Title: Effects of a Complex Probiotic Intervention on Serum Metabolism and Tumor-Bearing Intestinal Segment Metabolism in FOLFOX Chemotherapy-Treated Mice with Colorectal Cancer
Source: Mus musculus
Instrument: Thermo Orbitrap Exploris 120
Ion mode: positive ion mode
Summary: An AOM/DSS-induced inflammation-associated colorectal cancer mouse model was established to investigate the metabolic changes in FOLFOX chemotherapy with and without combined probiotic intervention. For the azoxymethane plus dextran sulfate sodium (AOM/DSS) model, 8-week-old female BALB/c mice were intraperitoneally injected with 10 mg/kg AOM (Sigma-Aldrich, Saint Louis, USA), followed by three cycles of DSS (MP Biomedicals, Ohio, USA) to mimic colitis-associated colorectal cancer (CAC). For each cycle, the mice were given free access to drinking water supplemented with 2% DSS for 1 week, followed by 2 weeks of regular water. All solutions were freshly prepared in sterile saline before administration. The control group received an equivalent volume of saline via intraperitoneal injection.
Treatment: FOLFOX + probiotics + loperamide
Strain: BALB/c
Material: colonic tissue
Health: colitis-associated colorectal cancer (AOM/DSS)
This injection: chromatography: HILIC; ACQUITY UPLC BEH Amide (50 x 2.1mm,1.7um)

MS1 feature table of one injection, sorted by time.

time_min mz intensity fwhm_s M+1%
1.83 745.587 1.1e6 4 -
1.83 703.541 8.4e5 5 -
1.83 977.587 4.8e5 3 -
1.83 484.280 4.1e5 3 -
1.83 673.457 3.0e5 3 -
1.83 315.108 3.0e5 9 -
1.83 706.540 2.9e5 11 -
1.83 500.253 2.7e5 3 -
1.83 199.107 2.6e5 17 -
1.83 148.039 2.5e5 28 -
1.83 340.248 2.4e5 4 -
1.84 480.309 2.6e6 4 29
1.84 953.589 2.1e6 3 57
1.84 788.614 2.0e6 32 46
1.84 592.469 1.4e6 3 36
1.84 574.385 1.3e6 3 39
1.84 747.605 1.1e6 5 35
1.84 498.415 8.6e5 4 -
1.84 858.525 8.1e5 5 -
1.84 599.503 7.3e5 4 -
1.84 274.183 6.1e5 3 -
1.84 975.570 5.8e5 3 -
1.84 276.199 5.7e5 3 -
1.84 881.515 5.0e5 3 -
1.84 285.098 4.6e5 6 -
1.84 571.357 4.4e5 4 -
1.84 450.298 4.0e5 3 -
1.84 564.401 3.1e5 3 -
1.84 169.061 2.9e5 24 -
1.84 164.082 2.1e5 28 -
1.85 717.554 2.5e6 3 45
1.85 840.574 2.2e6 3 44
1.85 492.367 2.0e6 3 29
1.85 476.254 2.0e6 3 -
1.85 328.248 2.0e6 3 17
1.85 834.526 1.6e6 4 53
1.85 382.259 1.6e6 3 33
1.85 566.453 1.2e6 3 33
1.85 850.497 9.5e5 3 -
1.85 859.530 7.9e5 4 66
1.85 316.248 7.7e5 4 -
1.85 90.283 6.6e5 3 -
1.85 874.496 6.5e5 5 66
1.85 590.454 5.3e5 3 -
1.85 79.953 4.8e5 3 -
1.85 576.236 4.7e5 4 -
1.85 92.950 4.4e5 3 -
1.85 254.117 2.2e5 4 -
1.86 472.399 2.7e6 3 26
1.86 478.293 1.9e6 4 28
1.86 961.662 1.8e6 3 -
1.86 808.512 1.7e6 3 53
1.86 490.351 1.6e6 4 30
1.86 784.512 1.5e6 3 49
1.86 810.528 1.3e6 4 54
1.86 602.350 1.1e6 4 34
1.86 424.282 1.0e6 3 -
1.86 436.282 9.2e5 3 -
1.86 751.461 6.3e5 3 -
1.86 175.022 6.1e5 3 -
1.86 883.529 6.1e5 3 -
1.86 601.519 5.7e5 3 -
1.86 885.546 5.6e5 7 51
1.86 863.562 5.4e5 3 -
1.86 861.545 5.3e5 3 54
1.87 582.424 2.8e6 3 28
1.87 506.360 1.3e6 5 -
1.87 786.530 9.8e5 3 -
1.87 564.438 9.3e5 3 -
1.87 454.294 8.3e5 3 -
1.87 131.094 7.3e5 3 -
1.87 1039.660 6.8e5 3 -
1.87 637.431 6.2e5 3 -
1.87 614.386 2.5e5 4 -
1.88 386.289 1.5e6 4 25
1.88 1043.701 1.0e6 3 -
1.88 409.198 8.2e5 4 -
1.88 580.409 7.2e5 3 -
1.88 606.364 7.0e5 4 -
1.88 762.526 5.1e5 5 -
1.88 797.539 4.9e5 4 -
1.88 760.512 3.7e5 5 -
1.90 538.423 1.5e6 3 -
1.90 532.337 9.7e5 3 -
1.90 393.224 9.2e5 3 -
1.90 222.055 2.4e5 15 -
1.91 1019.702 2.4e6 3 63
1.91 314.146 2.0e6 8 -
1.91 138.043 1.9e6 6 -
1.91 542.320 1.4e6 4 34
1.91 314.232 1.3e6 3 -
1.91 505.203 1.3e6 3 -
1.91 342.177 1.3e6 4 -
1.91 1017.685 1.2e6 3 -
1.91 327.141 1.2e6 7 -
1.91 332.096 1.0e6 7 -
1.91 558.296 1.0e6 3 -
1.91 462.320 7.9e5 3 -
1.91 335.221 7.8e5 5 -
1.91 784.378 7.7e5 4 -
1.91 536.408 6.4e5 3 -
1.91 317.211 5.9e5 3 -
1.91 388.270 4.8e5 3 -
1.91 636.395 2.6e5 5 -
1.92 554.392 2.7e6 3 32
1.92 438.321 2.5e6 3 27
1.92 384.274 1.5e6 3 33
1.92 764.420 1.5e6 3 -
1.92 171.055 1.4e6 11 16
1.92 786.402 1.3e6 3 47
1.92 506.324 1.1e6 3 -
1.92 124.086 8.6e5 3 -
1.92 888.557 8.3e5 3 -
1.92 302.207 8.2e5 3 -
1.92 295.074 6.6e5 11 -
1.92 302.232 3.6e5 4 -
1.92 578.330 3.6e5 3 -
1.92 119.035 3.4e5 5 -
1.93 975.640 2.3e6 2 45
1.93 312.216 1.5e6 3 -
1.93 478.329 1.2e6 3 -
1.93 574.316 1.1e6 3 -
1.93 563.244 5.8e5 4 -
1.93 382.146 5.8e5 9 -
1.93 392.104 2.2e5 7 -
1.94 504.306 2.4e6 4 27
1.94 520.282 1.5e6 3 26
1.94 430.352 1.3e6 3 -
1.94 772.385 1.2e6 3 36
1.94 530.358 1.2e6 3 -
1.94 535.215 9.8e5 3 -
1.94 295.165 9.0e5 5 -
1.94 961.623 8.7e5 3 -
1.94 770.370 7.2e5 3 -
1.94 269.103 4.0e5 5 -
1.94 172.063 3.5e5 9 -
1.94 532.280 3.3e5 3 -
1.94 315.149 2.5e5 7 -
1.94 135.003 2.1e5 5 -
1.95 120.102 1.9e6 6 -
1.95 502.291 1.8e6 4 -
1.95 370.258 1.1e6 3 -
1.95 294.090 1.0e6 10 -
1.95 518.267 1.0e6 3 -
1.95 137.051 6.9e5 7 -
1.95 746.373 6.6e5 3 -
1.95 428.337 4.6e5 3 -
1.95 220.060 4.3e5 3 -
1.95 275.048 4.3e5 8 -
1.95 351.078 3.2e5 9 -
1.95 390.161 2.9e5 7 -
1.95 137.055 2.8e5 5 -
1.95 248.085 2.6e5 7 -
1.95 162.078 2.1e5 13 -
1.95 540.447 1.8e5 8 -
1.96 485.235 1.7e6 3 -
1.96 275.142 1.4e6 3 -
1.96 285.083 1.3e6 5 17
1.96 170.117 1.1e6 4 -
1.96 188.128 1.1e6 4 -
1.96 171.149 9.0e5 75 -
1.96 377.145 8.9e5 4 -
1.96 153.041 7.2e5 4 -
1.96 380.131 7.1e5 8 -
1.96 137.039 5.8e5 7 -
1.96 500.274 4.6e5 3 -
1.96 452.127 4.2e5 9 -
1.96 490.291 3.3e5 3 -
1.96 658.411 2.9e5 5 -
1.96 233.186 2.5e5 3 -
1.96 367.056 2.3e5 9 -
1.96 644.128 1.9e5 5 -
1.96 660.101 1.9e5 5 -
1.96 159.028 1.7e5 11 -
1.97 492.248 1.8e6 3 22
1.97 504.342 1.6e6 5 24
1.97 128.143 1.0e6 16 -
1.97 520.316 9.5e5 3 -
1.97 508.412 6.4e5 3 -
1.97 744.355 6.0e5 3 -
1.97 336.101 5.5e5 2 -
1.97 210.110 5.1e5 5 -
1.97 244.144 5.1e5 3 -
1.97 404.142 4.3e5 9 -
1.97 332.070 4.3e5 3 -
1.97 436.283 4.2e5 3 -
1.97 357.188 3.4e5 10 -
1.97 313.051 2.4e5 11 -
1.97 323.039 2.4e5 4 -
1.97 395.080 2.4e5 6 -
1.97 479.228 2.1e5 7 -
1.98 124.039 1.4e6 3 -
1.98 480.344 1.4e6 4 26
1.98 452.277 1.3e6 3 23
1.98 310.201 1.2e6 3 13
1.98 488.311 6.4e5 3 -
1.98 137.040 5.1e5 3 -
1.98 174.102 4.4e5 3 -
1.98 734.410 4.2e5 3 -
1.98 169.061 2.8e5 16 -
